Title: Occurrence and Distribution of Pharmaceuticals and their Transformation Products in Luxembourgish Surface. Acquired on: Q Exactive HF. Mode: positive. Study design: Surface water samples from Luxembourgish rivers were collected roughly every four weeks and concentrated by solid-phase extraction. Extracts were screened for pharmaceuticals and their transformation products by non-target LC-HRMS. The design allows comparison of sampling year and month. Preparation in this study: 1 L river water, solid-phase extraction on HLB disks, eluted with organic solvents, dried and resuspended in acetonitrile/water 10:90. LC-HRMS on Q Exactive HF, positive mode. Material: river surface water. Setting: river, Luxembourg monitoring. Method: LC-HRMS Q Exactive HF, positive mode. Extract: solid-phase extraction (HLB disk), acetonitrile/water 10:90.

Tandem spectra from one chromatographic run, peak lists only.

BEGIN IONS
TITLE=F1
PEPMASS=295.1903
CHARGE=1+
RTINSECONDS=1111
57.070 62
83.086 51
95.086 16
101.024 13
137.060 19
165.055 18
175.112 61
179.107 29
183.066 18
193.123 68
221.117 32
239.071 32
249.165 19
249.185 48
277.159 20
277.180 41
277.216 18
295.188 100
END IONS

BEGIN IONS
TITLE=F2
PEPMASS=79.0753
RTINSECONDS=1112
61.011 34
62.019 8
62.990 4
63.998 100
END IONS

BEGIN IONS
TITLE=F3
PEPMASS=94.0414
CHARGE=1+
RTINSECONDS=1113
53.039 2
65.039 3
66.047 19
94.042 100
END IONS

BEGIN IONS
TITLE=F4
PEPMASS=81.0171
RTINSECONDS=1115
63.007 21
64.014 5
64.986 2
65.994 60
81.017 100
END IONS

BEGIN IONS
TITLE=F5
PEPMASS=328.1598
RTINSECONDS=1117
55.073 1
85.101 1
88.035 1
145.083 1
154.073 1
170.222 1
184.207 1
188.201 1
210.780 1
226.097 2
227.100 3
228.108 2
233.037 1
234.040 2
282.185 1
292.179 1
310.192 1
328.160 100
END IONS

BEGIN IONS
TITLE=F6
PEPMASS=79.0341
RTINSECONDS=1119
61.011 35
62.019 8
62.990 4
63.998 100
END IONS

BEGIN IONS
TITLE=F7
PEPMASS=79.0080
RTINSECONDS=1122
61.011 34
62.019 8
62.990 4
63.998 100
END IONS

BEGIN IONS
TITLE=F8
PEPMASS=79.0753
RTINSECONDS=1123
61.011 34
62.019 9
62.990 3
63.998 100
END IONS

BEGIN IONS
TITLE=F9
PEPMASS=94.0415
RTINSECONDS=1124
53.039 2
65.039 3
66.047 18
88.032 1
94.042 100
END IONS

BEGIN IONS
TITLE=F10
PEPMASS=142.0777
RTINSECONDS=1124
56.022 1
85.023 1
142.078 100
END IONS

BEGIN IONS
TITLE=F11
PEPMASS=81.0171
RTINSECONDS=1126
63.007 22
64.014 5
64.986 2
65.994 60
81.017 100
END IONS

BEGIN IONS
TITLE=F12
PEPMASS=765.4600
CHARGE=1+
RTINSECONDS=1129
343.132 3
621.419 21
693.441 100
765.462 93
END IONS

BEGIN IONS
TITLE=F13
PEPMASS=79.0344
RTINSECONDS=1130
61.011 34
62.019 8
62.990 4
63.998 100
END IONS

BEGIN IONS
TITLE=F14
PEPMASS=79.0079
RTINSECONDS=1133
61.011 35
62.019 9
62.990 4
63.998 100
END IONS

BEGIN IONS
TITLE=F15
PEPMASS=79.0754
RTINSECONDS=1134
61.011 35
62.019 8
62.990 4
63.998 100
END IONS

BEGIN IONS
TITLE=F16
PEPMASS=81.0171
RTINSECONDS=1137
63.007 22
64.014 5
64.986 2
65.994 61
81.017 100
END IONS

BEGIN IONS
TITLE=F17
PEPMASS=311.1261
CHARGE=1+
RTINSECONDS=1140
57.070 3
95.086 3
107.086 2
142.939 100
251.180 3
265.160 2
293.154 2
293.190 3
311.127 39
END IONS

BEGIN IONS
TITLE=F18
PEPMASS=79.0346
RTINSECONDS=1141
61.011 35
62.019 8
62.990 4
63.998 100
END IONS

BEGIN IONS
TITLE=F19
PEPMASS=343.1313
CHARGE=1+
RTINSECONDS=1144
95.086 1
142.939 1
240.232 24
311.127 1
311.164 1
325.217 1
343.132 100
END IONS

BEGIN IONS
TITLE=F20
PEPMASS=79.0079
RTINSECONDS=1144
61.011 34
62.019 9
62.990 4
63.998 100
END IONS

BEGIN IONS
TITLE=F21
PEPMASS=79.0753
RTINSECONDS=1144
61.011 35
62.019 8
62.990 3
63.998 100
END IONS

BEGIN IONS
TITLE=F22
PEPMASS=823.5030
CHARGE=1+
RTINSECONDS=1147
679.461 18
751.482 100
823.503 95
END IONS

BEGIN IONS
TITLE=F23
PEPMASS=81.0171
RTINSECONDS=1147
63.007 21
64.014 5
64.986 2
65.994 60
81.017 100
END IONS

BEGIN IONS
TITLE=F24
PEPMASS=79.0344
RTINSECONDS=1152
61.011 35
62.019 8
62.990 4
63.998 100
END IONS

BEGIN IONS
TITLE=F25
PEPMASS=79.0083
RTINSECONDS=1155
61.011 35
62.019 8
62.990 4
63.998 100
END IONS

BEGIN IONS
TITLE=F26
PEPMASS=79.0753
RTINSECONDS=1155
61.011 32
62.019 8
62.990 3
63.998 100
END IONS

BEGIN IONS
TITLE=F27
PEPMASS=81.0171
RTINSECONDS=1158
63.007 22
64.014 5
64.986 2
65.994 61
81.017 100
END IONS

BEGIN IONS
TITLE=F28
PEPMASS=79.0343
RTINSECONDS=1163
61.011 34
62.019 8
62.990 4
63.998 100
END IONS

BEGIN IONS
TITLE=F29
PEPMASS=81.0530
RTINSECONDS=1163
63.007 35
64.014 9
64.986 4
65.994 100
81.053 52
END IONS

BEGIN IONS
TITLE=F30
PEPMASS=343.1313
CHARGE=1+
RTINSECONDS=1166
69.070 1
116.053 1
142.939 1
172.116 1
240.233 3
311.127 1
311.163 1
311.201 1
325.217 1
343.132 100
END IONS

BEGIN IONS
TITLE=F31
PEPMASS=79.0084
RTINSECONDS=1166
61.011 34
62.019 8
62.990 4
63.998 100
END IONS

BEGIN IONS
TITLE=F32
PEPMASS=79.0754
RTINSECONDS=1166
61.011 35
62.019 8
62.990 4
63.998 100
END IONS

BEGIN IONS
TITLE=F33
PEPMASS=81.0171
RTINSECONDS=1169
63.007 22
64.014 5
64.986 2
65.994 60
81.017 100
END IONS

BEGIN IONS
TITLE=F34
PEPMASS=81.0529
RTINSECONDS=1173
63.007 36
64.014 8
64.986 3
65.994 100
81.053 55
END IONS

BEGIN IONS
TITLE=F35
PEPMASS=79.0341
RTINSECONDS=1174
61.011 34
62.019 9
62.990 4
63.998 100
END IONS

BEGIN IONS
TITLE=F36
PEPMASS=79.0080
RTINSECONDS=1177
61.011 35
62.019 8
62.990 4
63.998 100
END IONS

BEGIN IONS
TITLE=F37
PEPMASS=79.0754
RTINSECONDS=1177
61.011 33
62.019 8
62.990 3
63.998 100
END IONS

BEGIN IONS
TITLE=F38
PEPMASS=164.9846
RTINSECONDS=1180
68.982 3
86.993 6
95.086 2
101.009 14
104.963 6
105.004 10
109.101 5
118.980 2
119.019 100
119.086 4
122.974 2
123.081 3
133.035 36
137.030 28
137.096 3
151.045 9
END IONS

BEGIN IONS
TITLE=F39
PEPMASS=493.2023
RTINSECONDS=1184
90.977 3
95.086 2
251.066 3
357.147 100
413.324 3
425.215 4
493.195 4
END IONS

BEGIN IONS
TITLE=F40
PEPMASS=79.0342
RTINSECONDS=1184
61.011 34
62.019 9
62.990 3
63.998 100
END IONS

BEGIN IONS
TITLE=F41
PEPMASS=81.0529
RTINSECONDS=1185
63.007 37
64.014 9
64.986 4
65.994 100
81.053 63
END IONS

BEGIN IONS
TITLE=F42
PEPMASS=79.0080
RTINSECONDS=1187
61.011 34
62.019 8
62.990 4
63.998 100
END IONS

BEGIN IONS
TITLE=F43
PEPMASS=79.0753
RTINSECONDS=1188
61.011 34
62.019 9
62.990 4
63.998 100
END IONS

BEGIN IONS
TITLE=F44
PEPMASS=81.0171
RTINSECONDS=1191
63.007 22
64.014 5
64.986 2
65.994 60
81.017 100
END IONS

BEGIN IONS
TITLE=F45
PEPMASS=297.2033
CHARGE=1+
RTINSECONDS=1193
80.948 3
81.070 2
82.080 2
83.086 3
95.086 4
109.101 4
128.835 2
149.132 3
172.938 2
241.122 2
251.180 3
269.190 3
279.174 4
297.204 100
END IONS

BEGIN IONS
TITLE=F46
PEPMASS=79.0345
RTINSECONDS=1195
61.011 34
62.019 8
62.990 4
63.998 100
END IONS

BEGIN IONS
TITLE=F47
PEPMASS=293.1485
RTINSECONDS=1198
53.056 2
62.982 3
69.070 3
70.964 2
95.086 3
109.102 4
145.981 3
151.113 2
221.753 2
273.026 3
275.164 4
275.201 3
293.150 100
END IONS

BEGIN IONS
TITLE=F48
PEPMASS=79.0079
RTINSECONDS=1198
61.011 34
62.019 8
62.990 4
63.998 100
END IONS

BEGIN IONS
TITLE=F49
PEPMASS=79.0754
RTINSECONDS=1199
61.011 34
62.019 8
62.990 4
63.998 100
END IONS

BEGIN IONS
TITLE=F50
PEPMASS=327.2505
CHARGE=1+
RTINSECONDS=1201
57.070 1
62.982 1
89.060 1
309.183 1
309.221 1
327.251 100
END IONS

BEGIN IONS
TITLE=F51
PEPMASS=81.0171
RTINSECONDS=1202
63.007 21
64.014 5
64.986 2
65.994 58
81.017 100
END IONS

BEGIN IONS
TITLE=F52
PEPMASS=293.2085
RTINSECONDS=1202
50.033 7
56.934 6
95.086 8
114.938 6
120.090 6
123.117 7
151.113 7
157.101 6
247.206 7
255.282 6
275.164 8
293.209 100
END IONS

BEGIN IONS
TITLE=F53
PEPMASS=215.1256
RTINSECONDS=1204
74.096 1
87.048 1
131.086 1
133.102 1
145.101 2
159.117 3
169.101 1
171.117 1
173.059 1
173.096 1
173.133 2
178.800 1
197.133 1
207.891 3
215.126 100
END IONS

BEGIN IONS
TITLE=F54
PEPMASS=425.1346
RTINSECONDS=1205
207.063 4
281.136 22
309.131 7
327.141 4
357.147 100
365.194 72
369.153 4
383.204 3
END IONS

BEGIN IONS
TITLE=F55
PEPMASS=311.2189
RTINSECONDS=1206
57.070 2
95.086 2
97.101 2
109.101 2
124.938 25
142.948 71
208.987 2
227.042 37
265.195 1
293.190 2
311.219 100
END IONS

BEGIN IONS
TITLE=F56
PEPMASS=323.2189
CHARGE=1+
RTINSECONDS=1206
66.086 3
123.117 5
127.893 4
145.818 4
208.874 11
319.185 4
323.219 100
END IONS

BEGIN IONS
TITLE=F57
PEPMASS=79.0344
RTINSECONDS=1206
61.011 35
62.019 8
62.990 4
63.998 100
END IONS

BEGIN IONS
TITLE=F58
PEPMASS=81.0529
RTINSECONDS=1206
63.007 35
64.014 8
64.986 3
65.994 100
81.053 76
END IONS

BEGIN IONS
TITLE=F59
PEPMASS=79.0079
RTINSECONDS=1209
61.011 34
62.019 8
62.990 4
63.998 100
END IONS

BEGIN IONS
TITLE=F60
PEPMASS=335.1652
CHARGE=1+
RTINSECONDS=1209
67.054 6
73.076 6
85.101 6
89.060 19
95.981 6
98.935 6
135.117 7
152.867 6
303.194 8
325.342 5
328.879 5
335.167 100
END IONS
